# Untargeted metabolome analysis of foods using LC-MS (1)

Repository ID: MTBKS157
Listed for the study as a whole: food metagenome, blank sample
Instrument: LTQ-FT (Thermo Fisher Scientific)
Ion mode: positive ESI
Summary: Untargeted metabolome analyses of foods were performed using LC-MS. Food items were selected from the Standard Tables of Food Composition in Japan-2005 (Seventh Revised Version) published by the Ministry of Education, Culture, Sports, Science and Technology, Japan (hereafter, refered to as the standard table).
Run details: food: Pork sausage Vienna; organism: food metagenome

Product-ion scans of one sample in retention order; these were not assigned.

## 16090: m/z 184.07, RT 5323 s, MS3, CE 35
strong (>30%): 85.930 124.960
medium (5-30%): 166.026
weak (<5%): 60.086

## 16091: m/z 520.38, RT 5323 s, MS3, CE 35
strong (>30%): 502.511
medium (5-30%): 184.011

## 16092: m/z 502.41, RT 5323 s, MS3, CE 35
strong (>30%): 443.378 444.276

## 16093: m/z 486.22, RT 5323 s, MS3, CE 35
strong (>30%): 373.204 401.240 458.212
medium (5-30%): 260.268 279.224 338.294 357.341 359.193 364.257
weak (<5%): 145.110 174.922 213.265 225.240 227.011 253.152 298.203 310.190 312.234 321.073 327.201 330.901 333.207 343.234 345.296 346.966 382.936 468.310

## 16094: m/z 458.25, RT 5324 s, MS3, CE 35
strong (>30%): 260.242 345.226 373.243
medium (5-30%): 172.905 174.867 199.331 251.108 331.126 336.190
weak (<5%): 211.135 225.036 284.115 314.995 322.928 343.448 345.978 347.334

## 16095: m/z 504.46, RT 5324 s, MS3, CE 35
strong (>30%): 445.407
medium (5-30%): 444.197
weak (<5%): 163.403 263.447 309.435

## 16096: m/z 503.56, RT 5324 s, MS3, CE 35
strong (>30%): 444.289 445.319
medium (5-30%): 443.264
weak (<5%): 162.984

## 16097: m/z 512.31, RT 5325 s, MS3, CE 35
strong (>30%): 469.378
medium (5-30%): 358.354
weak (<5%): 185.229 191.042 202.989 217.153 297.294 299.012 315.372 388.201 389.307

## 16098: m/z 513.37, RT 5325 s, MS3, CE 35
strong (>30%): 470.445
medium (5-30%): 290.039 298.365 316.205 358.294 359.593 469.654
weak (<5%): 152.016 175.210 201.911 204.328 231.304 274.156 287.902 315.466 346.073 484.293

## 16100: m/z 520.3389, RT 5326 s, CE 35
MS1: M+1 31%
strong (>30%): 502.402
medium (5-30%): 184.064

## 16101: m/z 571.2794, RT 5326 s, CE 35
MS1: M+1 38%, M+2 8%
strong (>30%): 458.327 486.260
medium (5-30%): 260.151 338.181 373.257 401.123 553.425
weak (<5%): 175.037 184.055 336.105 364.260 423.303 487.215 552.452

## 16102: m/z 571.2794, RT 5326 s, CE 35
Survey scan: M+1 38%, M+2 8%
strong (>30%): 458.257 486.275
medium (5-30%): 260.262 338.220 373.227 401.207 459.306 487.272 553.345
weak (<5%): 286.287 336.343 339.301 364.289 402.176 423.225 554.487

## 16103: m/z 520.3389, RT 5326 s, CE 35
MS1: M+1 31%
strong (>30%): 503.441 504.391
medium (5-30%): 184.010
weak (<5%): 185.092

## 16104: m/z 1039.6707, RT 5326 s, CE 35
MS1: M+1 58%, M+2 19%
strong (>30%): 520.397 521.423 522.398
medium (5-30%): 502.593 503.546 504.511 534.479 535.479 624.662
weak (<5%): 625.388 886.996 982.405 1023.616

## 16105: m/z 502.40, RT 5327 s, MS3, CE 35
strong (>30%): 443.303
weak (<5%): 181.092 307.342

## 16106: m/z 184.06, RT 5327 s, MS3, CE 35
strong (>30%): 86.014 124.959
medium (5-30%): 128.083
weak (<5%): 166.181

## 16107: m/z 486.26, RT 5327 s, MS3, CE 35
strong (>30%): 401.223 458.242
medium (5-30%): 213.038 260.182 298.194 310.220 338.281 364.186 373.111 468.385
weak (<5%): 185.261 218.204 225.205 252.927 279.217 286.309 312.198 333.117 345.436 347.260 357.169 359.018 383.136 403.197

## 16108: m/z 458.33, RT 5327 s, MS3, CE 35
strong (>30%): 260.176 345.166 373.151
medium (5-30%): 174.996 310.213 331.214 336.142 373.922
weak (<5%): 173.020 194.745 223.195 224.988 251.108 323.362 375.171 430.218 440.412

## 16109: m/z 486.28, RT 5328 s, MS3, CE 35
strong (>30%): 401.260 458.242
medium (5-30%): 260.197 338.181 345.067 364.175 373.168 383.140 402.263 459.345
weak (<5%): 185.022 253.094 279.164 298.332 300.203 327.259 333.125 347.029 359.051 468.292

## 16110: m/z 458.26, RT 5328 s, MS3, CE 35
strong (>30%): 260.232 345.177 373.261
medium (5-30%): 175.036 201.111 250.922 286.136 315.065 331.224 336.285 346.372 347.295 375.198
weak (<5%): 223.247 261.376 284.319 305.125 310.116 311.248 323.320 355.225 374.061

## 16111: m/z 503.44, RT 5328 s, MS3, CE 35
strong (>30%): 444.326 445.360
medium (5-30%): 443.336
weak (<5%): 162.982

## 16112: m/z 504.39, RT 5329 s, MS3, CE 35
strong (>30%): 445.393
medium (5-30%): 444.258
weak (<5%): 263.036 308.327 443.228

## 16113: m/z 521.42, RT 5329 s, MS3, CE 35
strong (>30%): 503.526
weak (<5%): 184.158 185.092

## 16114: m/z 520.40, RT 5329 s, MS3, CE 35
strong (>30%): 502.563
medium (5-30%): 184.064

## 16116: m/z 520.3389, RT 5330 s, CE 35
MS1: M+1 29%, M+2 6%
strong (>30%): 502.438
medium (5-30%): 184.072

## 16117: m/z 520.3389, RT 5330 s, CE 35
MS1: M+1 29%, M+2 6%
strong (>30%): 502.461 503.445
medium (5-30%): 184.021

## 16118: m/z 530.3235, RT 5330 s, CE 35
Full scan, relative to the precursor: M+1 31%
strong (>30%): 389.364 512.340
medium (5-30%): 469.321
weak (<5%): 297.363 315.253 487.324

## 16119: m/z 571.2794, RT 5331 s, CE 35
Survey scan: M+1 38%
strong (>30%): 458.246 459.269 486.241 487.250
medium (5-30%): 260.148 338.223 373.261 401.134 553.397
weak (<5%): 286.214 310.243 339.219 364.187 365.260 374.290 449.370 488.391 554.297

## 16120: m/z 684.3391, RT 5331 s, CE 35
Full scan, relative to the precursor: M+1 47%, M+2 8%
strong (>30%): 571.308

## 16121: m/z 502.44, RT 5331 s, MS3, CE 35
strong (>30%): 443.342
weak (<5%): 307.363

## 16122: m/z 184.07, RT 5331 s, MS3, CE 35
strong (>30%): 85.846 124.996
medium (5-30%): 60.008 71.000

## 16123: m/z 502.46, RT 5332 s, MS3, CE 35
strong (>30%): 443.285
medium (5-30%): 444.375
weak (<5%): 163.067

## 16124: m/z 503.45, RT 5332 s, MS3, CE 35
strong (>30%): 444.390
medium (5-30%): 443.429
weak (<5%): 162.960 164.170 320.446

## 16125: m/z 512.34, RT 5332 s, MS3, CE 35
strong (>30%): 315.253 469.392
medium (5-30%): 297.378 358.389
weak (<5%): 175.185 213.273 329.370 385.411 468.733 494.402

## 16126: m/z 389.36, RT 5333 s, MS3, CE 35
strong (>30%): 133.117 145.317 172.964 175.165 185.209 195.024 201.259 203.241 215.085 217.337 241.358 297.721 311.407 371.341
medium (5-30%): 119.253 121.053 129.190 131.269 143.116 149.041 156.900 205.212 227.307 273.352 329.527 335.636

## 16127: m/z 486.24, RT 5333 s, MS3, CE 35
strong (>30%): 401.205 458.264
medium (5-30%): 175.116 252.996 260.160 279.173 298.212 310.150 338.127 345.221 359.173 364.272 373.278 402.284 459.370 468.049
weak (<5%): 121.937 185.127 224.983 347.060 357.188 383.183 385.249 403.368

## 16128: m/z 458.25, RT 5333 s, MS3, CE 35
strong (>30%): 345.156 373.214
medium (5-30%): 175.064 223.175 251.163 260.230 286.271 331.158 336.113 347.260 374.170
weak (<5%): 134.919 144.844 199.107 272.859 293.172 297.085 310.333 337.034 346.297 375.340

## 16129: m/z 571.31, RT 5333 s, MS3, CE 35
strong (>30%): 458.312 486.228
medium (5-30%): 260.271 338.212 373.204 553.430
weak (<5%): 286.202 312.292 364.246 401.228 423.356 468.364

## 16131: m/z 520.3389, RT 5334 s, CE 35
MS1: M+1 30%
strong (>30%): 502.419 503.510
medium (5-30%): 183.998

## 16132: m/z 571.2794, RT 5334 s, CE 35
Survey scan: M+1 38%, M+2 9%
strong (>30%): 458.267 486.276 487.242
medium (5-30%): 260.224 338.245 364.356 373.206 401.138 459.289 553.370
weak (<5%): 374.200 402.187 460.365 488.208 554.464
